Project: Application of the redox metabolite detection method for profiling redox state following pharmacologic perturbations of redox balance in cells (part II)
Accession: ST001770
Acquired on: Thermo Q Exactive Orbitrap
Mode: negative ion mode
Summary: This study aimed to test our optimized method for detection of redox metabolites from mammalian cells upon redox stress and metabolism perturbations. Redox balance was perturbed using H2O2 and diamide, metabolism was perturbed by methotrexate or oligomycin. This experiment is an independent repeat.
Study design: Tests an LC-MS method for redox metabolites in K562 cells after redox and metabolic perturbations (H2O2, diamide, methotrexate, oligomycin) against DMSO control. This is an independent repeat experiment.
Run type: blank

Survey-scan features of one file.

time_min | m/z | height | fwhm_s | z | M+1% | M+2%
10.69 | 149.061 | 1.5e4 | 11 | - | - | -
10.72 | 257.910 | 2.3e4 | 4 | - | - | -
10.72 | 174.954 | 2.2e4 | 33 | - | - | -
10.72 | 354.874 | 2.0e4 | 11 | - | - | -
10.72 | 355.188 | 2.0e4 | 13 | - | - | -
10.72 | 213.143 | 2.0e4 | 13 | - | - | -
10.72 | 458.859 | 2.0e4 | 18 | - | - | -
10.72 | 330.872 | 1.9e4 | 10 | - | - | -
10.72 | 236.174 | 1.8e4 | 7 | - | - | -
10.72 | 348.875 | 1.7e4 | 31 | - | - | -
10.72 | 394.966 | 1.6e4 | 24 | - | - | -
10.72 | 419.868 | 1.4e4 | 13 | - | - | -
10.72 | 308.883 | 1.4e4 | 7 | - | - | -
10.76 | 111.045 | 2.6e4 | 42 | - | - | -
10.76 | 116.072 | 2.3e4 | 22 | - | - | -
10.76 | 313.903 | 2.1e4 | 9 | - | - | -
10.76 | 121.066 | 2.1e4 | 31 | - | - | -
10.76 | 265.910 | 2.0e4 | 13 | - | - | -
10.76 | 264.900 | 2.0e4 | 11 | - | - | -
10.76 | 198.990 | 1.9e4 | 18 | - | - | -
10.76 | 353.896 | 1.8e4 | 18 | - | - | -
10.76 | 154.960 | 1.6e4 | 13 | - | - | -
10.76 | 92.025 | 1.6e4 | 9 | - | - | -
10.76 | 159.103 | 1.5e4 | 13 | - | - | -
10.78 | 268.925 | 2.2e4 | 15 | - | - | -
10.80 | 169.087 | 3.4e4 | 61 | - | - | -
10.80 | 111.020 | 2.8e4 | 267 | - | - | -
10.80 | 170.102 | 2.1e4 | 22 | - | - | -
10.80 | 298.047 | 2.0e4 | 18 | - | - | -
10.80 | 114.056 | 2.0e4 | 42 | - | - | -
10.80 | 226.994 | 1.8e4 | 15 | - | - | -
10.80 | 264.908 | 1.6e4 | 10 | - | - | -
10.80 | 156.955 | 1.6e4 | 9 | - | - | -
10.80 | 127.004 | 1.6e4 | 11 | - | - | -
10.80 | 164.940 | 1.6e4 | 24 | - | - | -
10.80 | 105.056 | 1.6e4 | 24 | - | - | -
10.80 | 83.014 | 1.6e4 | 9 | - | - | -
10.80 | 376.861 | 1.5e4 | 20 | - | - | -
10.80 | 166.041 | 1.4e4 | 11 | - | - | -
10.83 | 207.103 | 2.7e4 | 22 | - | - | -
10.83 | 186.934 | 2.6e4 | 53 | - | - | -
10.83 | 165.012 | 2.5e4 | 11 | - | - | -
10.83 | 336.328 | 2.1e4 | 19 | - | - | -
10.83 | 282.905 | 2.0e4 | 26 | - | - | -
10.83 | 428.825 | 1.8e4 | 18 | - | - | -
10.83 | 312.914 | 1.8e4 | 15 | - | - | -
10.83 | 208.935 | 1.7e4 | 11 | - | - | -
10.87 | 103.004 | 3.3e4 | 46 | - | - | -
10.87 | 107.050 | 3.2e4 | 149 | - | - | -
10.87 | 173.978 | 3.1e4 | 64 | - | - | -
10.87 | 309.893 | 2.7e4 | 8 | - | - | -
10.87 | 221.182 | 2.1e4 | 9 | - | - | -
10.87 | 234.933 | 1.8e4 | 14 | - | - | -
10.87 | 416.842 | 1.7e4 | 9 | - | - | -
10.87 | 166.016 | 1.6e4 | 15 | - | - | -
10.90 | 93.019 | 2.1e4 | 15 | - | - | -
10.90 | 312.915 | 1.9e4 | 13 | - | - | -
10.90 | 236.915 | 1.9e4 | 14 | - | - | -
10.90 | 339.870 | 1.7e4 | 12 | - | - | -
10.90 | 100.041 | 1.5e4 | 9 | - | - | -
10.90 | 330.913 | 1.5e4 | 20 | - | - | -
10.94 | 322.863 | 2.3e4 | 10 | - | - | -
10.94 | 199.134 | 2.2e4 | 50 | - | - | -
10.94 | 119.035 | 2.0e4 | 9 | - | - | -
10.94 | 235.905 | 2.0e4 | 15 | - | - | -
10.94 | 207.012 | 1.8e4 | 11 | - | - | -
10.98 | 289.897 | 2.9e4 | 14 | - | - | -
10.98 | 194.906 | 2.5e4 | 11 | - | - | -
10.98 | 170.082 | 2.2e4 | 28 | - | - | -
10.98 | 173.118 | 2.1e4 | 33 | - | - | -
10.98 | 92.026 | 1.8e4 | 11 | - | - | -
10.98 | 96.009 | 1.8e4 | 31 | - | - | -
10.98 | 203.057 | 1.7e4 | 18 | - | - | -
10.98 | 464.992 | 1.6e4 | 15 | - | - | -
10.98 | 151.077 | 1.6e4 | 11 | - | - | -
10.98 | 156.940 | 1.6e4 | 13 | - | - | -
11.01 | 93.001 | 2.3e4 | 37 | - | - | -
11.01 | 150.002 | 2.2e4 | 74 | - | - | -
11.01 | 116.035 | 2.0e4 | 15 | - | - | -
11.01 | 198.924 | 1.8e4 | 48 | - | - | -
11.01 | 213.143 | 1.7e4 | 22 | - | - | -
11.01 | 140.036 | 1.5e4 | 11 | - | - | -
11.01 | 96.985 | 1.5e4 | 11 | - | - | -
11.05 | 137.025 | 3.2e4 | 131 | - | - | -
11.05 | 124.041 | 2.3e4 | 28 | - | - | -
11.05 | 201.077 | 1.9e4 | 42 | - | - | -
11.05 | 201.113 | 1.7e4 | 11 | - | - | -
11.05 | 223.077 | 1.7e4 | 48 | - | - | -
11.05 | 362.877 | 1.7e4 | 18 | - | - | -
11.05 | 386.870 | 1.7e4 | 11 | - | - | -
11.05 | 354.874 | 1.6e4 | 7 | - | - | -
11.05 | 225.150 | 1.6e4 | 9 | - | - | -
11.05 | 426.863 | 1.5e4 | 4 | - | - | -
11.09 | 236.105 | 2.3e4 | 31 | - | - | -
11.09 | 93.019 | 2.0e4 | 9 | - | - | -
11.09 | 86.025 | 1.9e4 | 42 | - | - | -
11.09 | 123.009 | 1.7e4 | 20 | - | - | -
11.12 | 296.883 | 3.6e4 | 39 | - | - | -
11.12 | 138.942 | 3.3e4 | 31 | - | - | -
11.12 | 223.925 | 3.0e4 | 7 | - | - | -
11.12 | 99.045 | 2.6e4 | 28 | - | - | -
11.12 | 347.879 | 2.3e4 | 8 | - | - | -
11.12 | 226.994 | 2.1e4 | 14 | - | - | -
11.12 | 314.886 | 1.9e4 | 4 | - | - | -
11.12 | 156.067 | 1.7e4 | 18 | - | - | -
11.12 | 150.938 | 1.7e4 | 18 | - | - | -
11.12 | 208.935 | 1.6e4 | 11 | - | - | -
11.16 | 133.985 | 2.4e4 | 39 | - | - | -
11.16 | 103.040 | 2.2e4 | 35 | - | - | -
11.16 | 129.039 | 1.9e4 | 22 | - | - | -
11.16 | 312.915 | 1.9e4 | 11 | - | - | -
11.16 | 333.880 | 1.9e4 | 13 | - | - | -
11.16 | 339.871 | 1.8e4 | 6 | - | - | -
11.16 | 287.923 | 1.7e4 | 5 | - | - | -
11.16 | 112.041 | 1.6e4 | 13 | - | - | -
11.20 | 308.883 | 1.9e4 | 9 | - | - | -
11.20 | 126.031 | 1.9e4 | 11 | - | - | -
11.20 | 227.129 | 1.8e4 | 12 | - | - | -
11.20 | 257.910 | 1.8e4 | 4 | - | - | -
11.20 | 194.940 | 1.7e4 | 50 | - | - | -
11.20 | 258.921 | 1.7e4 | 7 | - | - | -
11.23 | 198.955 | 2.7e4 | 114 | - | - | -
11.23 | 286.889 | 2.3e4 | 7 | - | - | -
11.23 | 386.870 | 2.0e4 | 5 | - | - | -
11.23 | 268.918 | 1.9e4 | 10 | - | - | -
11.27 | 125.900 | 3.3e4 | 13 | - | - | -
11.27 | 248.922 | 2.1e4 | 18 | - | - | -
11.27 | 117.056 | 2.0e4 | 26 | - | - | -
11.27 | 280.874 | 1.9e4 | 20 | - | - | -
11.27 | 112.999 | 1.6e4 | 9 | - | - | -
11.27 | 134.973 | 1.6e4 | 13 | - | - | -
11.31 | 292.906 | 2.2e4 | 8 | - | - | -
11.31 | 116.072 | 2.2e4 | 68 | - | - | -
11.31 | 313.903 | 1.9e4 | 18 | - | - | -
11.31 | 428.826 | 1.8e4 | 13 | - | - | -
11.31 | 100.040 | 1.7e4 | 11 | - | - | -
11.31 | 239.930 | 1.5e4 | 10 | - | - | -
11.34 | 125.061 | 1.7e4 | 15 | - | - | -
11.34 | 353.877 | 1.5e4 | 19 | - | - | -
11.34 | 173.046 | 1.5e4 | 9 | - | - | -
11.38 | 127.040 | 2.5e4 | 39 | - | - | -
11.38 | 143.035 | 2.4e4 | 22 | - | - | -
11.38 | 316.882 | 1.7e4 | 14 | - | - | -
11.38 | 164.940 | 1.7e4 | 11 | - | - | -
11.38 | 112.040 | 1.6e4 | 13 | - | - | -
11.38 | 139.938 | 1.5e4 | 11 | - | - | -
11.42 | 264.900 | 2.1e4 | 9 | - | - | -
11.42 | 258.921 | 2.1e4 | 11 | - | - | -
11.42 | 123.009 | 1.7e4 | 13 | - | - | -
11.42 | 500.815 | 1.6e4 | 24 | - | - | -
11.42 | 256.947 | 1.6e4 | 9 | - | - | -
11.42 | 220.936 | 1.5e4 | 15 | - | - | -
11.42 | 93.018 | 1.5e4 | 28 | - | - | -
11.42 | 226.994 | 1.5e4 | 8 | - | - | -
11.45 | 580.260 | 3.6e4 | 90 | - | - | -
11.45 | 173.082 | 2.4e4 | 42 | - | - | -
11.45 | 99.045 | 2.4e4 | 9 | - | - | -
11.45 | 203.929 | 2.2e4 | 26 | - | - | -
11.45 | 227.072 | 2.1e4 | 9 | - | - | -
11.45 | 118.952 | 2.1e4 | 55 | - | - | -
11.45 | 166.015 | 2.1e4 | 13 | - | - | -
11.45 | 166.041 | 2.0e4 | 15 | - | - | -
11.45 | 155.072 | 2.0e4 | 20 | - | - | -
11.45 | 154.960 | 1.9e4 | 22 | - | - | -
11.45 | 126.031 | 1.9e4 | 28 | - | - | -
11.45 | 177.129 | 1.9e4 | 26 | - | - | -
11.45 | 159.103 | 1.9e4 | 33 | - | - | -
11.45 | 80.012 | 1.6e4 | 15 | - | - | -
11.45 | 222.930 | 1.6e4 | 9 | - | - | -
11.49 | 125.900 | 3.1e4 | 9 | - | - | -
11.49 | 228.205 | 2.6e4 | 23 | - | - | -
11.49 | 223.925 | 2.2e4 | 14 | - | - | -
11.49 | 112.986 | 2.1e4 | 9 | - | - | -
11.49 | 216.935 | 1.9e4 | 20 | - | - | -
11.49 | 151.077 | 1.8e4 | 13 | - | - | -
11.49 | 213.143 | 1.7e4 | 11 | - | - | -
11.49 | 192.103 | 1.5e4 | 9 | - | - | -
11.49 | 173.118 | 1.4e4 | 11 | - | - | -
11.53 | 154.087 | 3.3e4 | 33 | - | - | -
11.53 | 362.855 | 2.8e4 | 10 | - | - | -
11.53 | 116.035 | 2.4e4 | 57 | - | - | -
11.53 | 235.905 | 2.1e4 | 14 | - | - | -
11.53 | 265.164 | 2.0e4 | 6 | - | - | -
11.53 | 134.865 | 2.0e4 | 9 | - | - | -
11.53 | 141.056 | 1.8e4 | 18 | - | - | -
11.53 | 328.169 | 1.8e4 | 7 | - | - | -
11.53 | 88.040 | 1.8e4 | 26 | - | - | -
11.53 | 235.182 | 1.8e4 | 15 | - | - | -
11.53 | 262.153 | 1.8e4 | 11 | - | - | -
11.53 | 201.113 | 1.7e4 | 15 | - | - | -
11.53 | 145.087 | 1.5e4 | 11 | - | - | -
11.56 | 227.916 | 3.5e4 | 11 | - | - | -
11.56 | 121.066 | 1.7e4 | 9 | - | - | -
11.56 | 149.010 | 1.7e4 | 20 | - | - | -
11.58 | 330.872 | 1.9e4 | 11 | - | - | -
11.60 | 265.910 | 2.7e4 | 14 | - | - | -
11.60 | 138.942 | 2.5e4 | 158 | - | - | -
11.60 | 164.939 | 1.8e4 | 11 | - | - | -
11.60 | 234.933 | 1.7e4 | 24 | - | - | -
11.60 | 376.861 | 1.6e4 | 13 | - | - | -
11.63 | 133.985 | 2.9e4 | 42 | - | - | -
11.63 | 124.040 | 2.4e4 | 50 | - | - | -
11.63 | 103.040 | 2.3e4 | 37 | - | - | -
11.63 | 255.901 | 2.0e4 | 10 | - | - | -
11.63 | 163.077 | 1.7e4 | 31 | - | - | -
11.63 | 92.025 | 1.6e4 | 11 | - | - | -
11.63 | 227.129 | 1.6e4 | 15 | - | - | -
11.63 | 371.967 | 1.5e4 | 20 | - | - | -
11.67 | 133.014 | 3.6e4 | 72 | - | - | -
11.67 | 125.900 | 2.5e4 | 11 | - | - | -
11.67 | 151.077 | 2.2e4 | 13 | - | - | -
11.67 | 170.102 | 1.9e4 | 13 | - | - | -
11.67 | 105.056 | 1.8e4 | 31 | - | - | -
11.67 | 125.061 | 1.8e4 | 13 | - | - | -
11.67 | 339.871 | 1.7e4 | 7 | - | - | -
11.67 | 114.056 | 1.7e4 | 15 | - | - | -
11.67 | 239.923 | 1.6e4 | 15 | - | - | -
11.67 | 362.912 | 1.6e4 | 9 | - | - | -
11.67 | 150.960 | 1.6e4 | 9 | - | - | -
11.67 | 250.037 | 1.5e4 | 7 | - | - | -
11.71 | 364.846 | 2.3e4 | 10 | - | - | -
11.71 | 208.935 | 2.3e4 | 24 | - | - | -
11.71 | 186.934 | 2.2e4 | 37 | - | - | -
11.71 | 281.907 | 1.9e4 | 28 | - | - | -
11.71 | 313.903 | 1.8e4 | 13 | - | - | -
11.71 | 88.040 | 1.7e4 | 28 | - | - | -
11.71 | 199.134 | 1.7e4 | 13 | - | - | -
11.71 | 327.181 | 1.6e4 | 7 | - | - | -
11.74 | 150.002 | 2.2e4 | 42 | - | - | -
11.74 | 258.892 | 2.0e4 | 7 | - | - | -
11.74 | 129.039 | 2.0e4 | 28 | - | - | -
11.74 | 136.940 | 1.6e4 | 9 | - | - | -
11.74 | 298.157 | 1.5e4 | 9 | - | - | -
11.76 | 297.886 | 1.8e4 | 15 | - | - | -
11.78 | 249.171 | 2.3e4 | 15 | - | - | -
11.78 | 112.986 | 2.2e4 | 31 | - | - | -
11.78 | 250.920 | 1.9e4 | 8 | - | - | -
11.78 | 298.047 | 1.9e4 | 5 | - | - | -
11.78 | 159.103 | 1.8e4 | 9 | - | - | -
11.78 | 330.871 | 1.8e4 | 11 | - | - | -
11.78 | 333.880 | 1.7e4 | 27 | - | - | -
11.78 | 344.854 | 1.7e4 | 18 | - | - | -
11.78 | 180.067 | 1.6e4 | 18 | - | - | -
11.82 | 125.900 | 3.0e4 | 13 | - | - | -
11.82 | 143.035 | 2.0e4 | 18 | - | - | -
11.82 | 312.915 | 1.9e4 | 22 | - | - | -
11.82 | 240.023 | 1.7e4 | 14 | - | - | -
11.82 | 96.009 | 1.7e4 | 33 | - | - | -
11.85 | 145.014 | 1.9e4 | 46 | - | - | -
11.85 | 116.935 | 1.7e4 | 11 | - | - | -
11.85 | 93.018 | 1.6e4 | 20 | - | - | -
11.89 | 213.143 | 2.2e4 | 20 | - | - | -
11.89 | 86.025 | 2.0e4 | 9 | - | - | -
11.89 | 309.893 | 1.9e4 | 9 | - | - | -
11.89 | 93.001 | 1.9e4 | 11 | - | - | -
11.89 | 114.020 | 1.8e4 | 18 | - | - | -
11.89 | 301.904 | 1.6e4 | 7 | - | - | -
11.89 | 80.012 | 1.6e4 | 9 | - | - | -
11.89 | 131.071 | 1.5e4 | 22 | - | - | -
11.89 | 292.906 | 1.4e4 | 15 | - | - | -
11.93 | 88.988 | 3.5e4 | 42 | - | - | -
11.93 | 211.134 | 1.4e4 | 13 | - | - | -
11.96 | 153.092 | 2.4e4 | 59 | - | - | -
11.96 | 216.935 | 2.3e4 | 26 | - | - | -
11.96 | 165.012 | 1.8e4 | 11 | - | - | -
11.96 | 314.886 | 1.8e4 | 7 | - | - | -
11.96 | 170.102 | 1.8e4 | 15 | - | - | -
11.96 | 74.025 | 1.7e4 | 20 | - | - | -
11.96 | 129.039 | 1.7e4 | 22 | - | - | -
11.96 | 255.901 | 1.7e4 | 15 | - | - | -
11.96 | 223.925 | 1.5e4 | 12 | - | - | -
11.96 | 123.056 | 1.5e4 | 9 | - | - | -
11.96 | 235.954 | 1.5e4 | 11 | - | - | -
12.00 | 112.041 | 2.2e4 | 13 | - | - | -
12.00 | 265.164 | 1.9e4 | 13 | - | - | -
12.00 | 152.927 | 1.8e4 | 18 | - | - | -
12.00 | 394.966 | 1.7e4 | 22 | - | - | -
12.00 | 166.015 | 1.5e4 | 9 | - | - | -
12.00 | 134.973 | 1.5e4 | 18 | - | - | -
12.04 | 125.024 | 2.3e4 | 26 | - | - | -
12.04 | 313.165 | 1.6e4 | 24 | - | - | -
12.07 | 258.882 | 3.7e4 | 16 | - | - | -
12.07 | 322.890 | 2.5e4 | 9 | - | - | -
12.07 | 300.894 | 2.3e4 | 7 | - | - | -
12.07 | 388.862 | 2.0e4 | 11 | - | - | -
12.07 | 127.040 | 1.9e4 | 31 | - | - | -
12.07 | 236.174 | 1.6e4 | 11 | - | - | -
12.07 | 221.182 | 1.5e4 | 15 | - | - | -
12.07 | 198.990 | 1.5e4 | 9 | - | - | -
12.11 | 125.900 | 3.5e4 | 13 | - | - | -
12.11 | 119.035 | 2.4e4 | 11 | - | - | -
12.11 | 274.916 | 2.4e4 | 22 | - | - | -
12.11 | 290.893 | 2.3e4 | 15 | - | - | -
12.11 | 159.103 | 2.1e4 | 15 | - | - | -
12.11 | 340.888 | 2.1e4 | 13 | - | - | -
12.11 | 265.896 | 1.9e4 | 8 | - | - | -
12.11 | 194.906 | 1.9e4 | 53 | - | - | -
12.11 | 98.956 | 1.8e4 | 11 | - | - | -
12.11 | 126.020 | 1.7e4 | 37 | - | - | -
12.11 | 156.940 | 1.7e4 | 28 | - | - | -
12.11 | 201.077 | 1.7e4 | 13 | - | - | -
12.11 | 130.096 | 1.6e4 | 24 | - | - | -
12.13 | 370.863 | 2.0e4 | 10 | - | - | -
12.15 | 198.924 | 2.1e4 | 44 | - | - | -
12.15 | 364.846 | 2.0e4 | 11 | - | - | -
12.15 | 210.908 | 1.9e4 | 15 | - | - | -
12.15 | 163.077 | 1.8e4 | 11 | - | - | -
12.15 | 298.873 | 1.7e4 | 13 | - | - | -
12.15 | 250.901 | 1.6e4 | 14 | - | - | -
12.18 | 324.854 | 2.2e4 | 28 | - | - | -
12.18 | 207.012 | 1.9e4 | 15 | - | - | -
12.18 | 312.915 | 1.6e4 | 7 | - | - | -
12.18 | 257.412 | 1.6e4 | 14 | - | - | -
12.18 | 247.171 | 1.6e4 | 7 | - | - | -
12.18 | 234.923 | 1.5e4 | 11 | - | - | -
12.22 | 258.921 | 2.1e4 | 6 | - | - | -
12.22 | 282.906 | 2.0e4 | 18 | - | - | -
12.22 | 164.940 | 1.6e4 | 33 | - | - | -
12.22 | 299.044 | 1.5e4 | 13 | - | - | -
12.22 | 150.960 | 1.4e4 | 18 | - | - | -
12.26 | 145.014 | 2.2e4 | 13 | - | - | -
12.26 | 207.103 | 1.9e4 | 22 | - | - | -
12.26 | 297.244 | 1.6e4 | 15 | - | - | -
12.26 | 170.102 | 1.5e4 | 9 | - | - | -
12.26 | 261.132 | 1.5e4 | 9 | - | - | -
12.26 | 386.870 | 1.5e4 | 13 | - | - | -
12.29 | 132.868 | 2.9e4 | 24 | - | - | -
12.29 | 155.072 | 2.9e4 | 107 | - | - | -
12.29 | 99.045 | 2.7e4 | 120 | - | - | -
12.29 | 111.045 | 2.0e4 | 26 | - | - | -
12.29 | 198.005 | 1.9e4 | 22 | - | - | -
12.33 | 223.077 | 2.4e4 | 18 | - | - | -
12.33 | 125.061 | 2.1e4 | 64 | - | - | -
12.33 | 141.056 | 1.8e4 | 15 | - | - | -
12.33 | 88.040 | 1.8e4 | 13 | - | - | -
12.33 | 368.870 | 1.7e4 | 13 | - | - | -
12.33 | 174.954 | 1.7e4 | 9 | - | - | -
12.33 | 173.046 | 1.6e4 | 15 | - | - | -
12.33 | 80.012 | 1.5e4 | 15 | - | - | -
12.37 | 125.900 | 3.5e4 | 15 | - | - | -
12.37 | 330.871 | 2.8e4 | 37 | - | - | -
12.37 | 464.991 | 1.9e4 | 7 | - | - | -
12.37 | 436.834 | 1.8e4 | 11 | - | - | -
12.37 | 93.001 | 1.8e4 | 26 | - | - | -
12.37 | 177.129 | 1.6e4 | 13 | - | - | -
12.37 | 410.885 | 1.6e4 | 8 | - | - | -
12.37 | 347.879 | 1.6e4 | 9 | - | - | -
12.37 | 305.922 | 1.5e4 | 4 | - | - | -
12.37 | 116.935 | 1.4e4 | 15 | - | - | -
12.40 | 100.973 | 2.1e4 | 9 | - | - | -
12.40 | 131.071 | 1.9e4 | 26 | - | - | -
12.40 | 262.153 | 1.7e4 | 7 | - | - | -
12.40 | 281.907 | 1.7e4 | 8 | - | - | -
12.40 | 201.113 | 1.6e4 | 37 | - | - | -
12.40 | 192.103 | 1.6e4 | 9 | - | - | -
12.40 | 173.118 | 1.6e4 | 13 | - | - | -
12.40 | 290.029 | 1.5e4 | 11 | - | - | -
12.44 | 280.898 | 3.0e4 | 7 | - | - | -
12.44 | 190.919 | 2.7e4 | 85 | - | - | -
12.44 | 208.935 | 2.1e4 | 64 | - | - | -
12.44 | 305.994 | 2.1e4 | 7 | - | - | -
12.44 | 286.889 | 1.9e4 | 10 | - | - | -
12.44 | 121.066 | 1.9e4 | 13 | - | - | -
12.44 | 216.935 | 1.9e4 | 13 | - | - | -
12.44 | 145.014 | 1.7e4 | 9 | - | - | -
12.44 | 245.039 | 1.6e4 | 7 | - | - | -
12.44 | 388.862 | 1.5e4 | 9 | - | - | -
12.44 | 225.150 | 1.5e4 | 11 | - | - | -
12.47 | 289.897 | 3.1e4 | 9 | - | - | -
12.47 | 235.905 | 2.9e4 | 8 | - | - | -
12.47 | 186.934 | 2.0e4 | 9 | - | - | -
12.47 | 123.009 | 1.8e4 | 9 | - | - | -
12.51 | 187.001 | 2.0e4 | 20 | - | - | -
12.51 | 309.893 | 2.0e4 | 11 | - | - | -
12.51 | 274.924 | 1.9e4 | 9 | - | - | -
12.51 | 93.019 | 1.8e4 | 26 | - | - | -
12.51 | 298.047 | 1.4e4 | 7 | - | - | -
12.55 | 278.941 | 2.6e4 | 34 | - | - | -
12.55 | 116.072 | 2.1e4 | 50 | - | - | -
12.55 | 86.025 | 2.1e4 | 13 | - | - | -
12.55 | 227.129 | 1.7e4 | 10 | - | - | -
12.55 | 336.869 | 1.6e4 | 7 | - | - | -
12.55 | 150.002 | 1.6e4 | 18 | - | - | -
12.58 | 185.118 | 3.3e4 | 186 | - | - | -
12.58 | 227.072 | 2.4e4 | 9 | - | - | -
12.58 | 103.040 | 2.1e4 | 31 | - | - | -
12.62 | 100.973 | 2.1e4 | 39 | - | - | -
12.62 | 174.954 | 2.0e4 | 20 | - | - | -
12.62 | 163.077 | 1.8e4 | 20 | - | - | -
12.62 | 166.041 | 1.7e4 | 18 | - | - | -
12.62 | 112.040 | 1.7e4 | 44 | - | - | -
12.62 | 236.174 | 1.6e4 | 8 | - | - | -
12.62 | 145.087 | 1.6e4 | 13 | - | - | -
12.62 | 460.331 | 1.5e4 | 7 | - | - | -
12.66 | 114.020 | 2.1e4 | 39 | - | - | -
12.66 | 264.928 | 1.5e4 | 7 | - | - | -
12.69 | 125.900 | 3.7e4 | 15 | - | - | -
12.69 | 163.113 | 1.8e4 | 35 | - | - | -
12.69 | 251.165 | 1.7e4 | 12 | - | - | -
12.69 | 166.015 | 1.7e4 | 11 | - | - | -
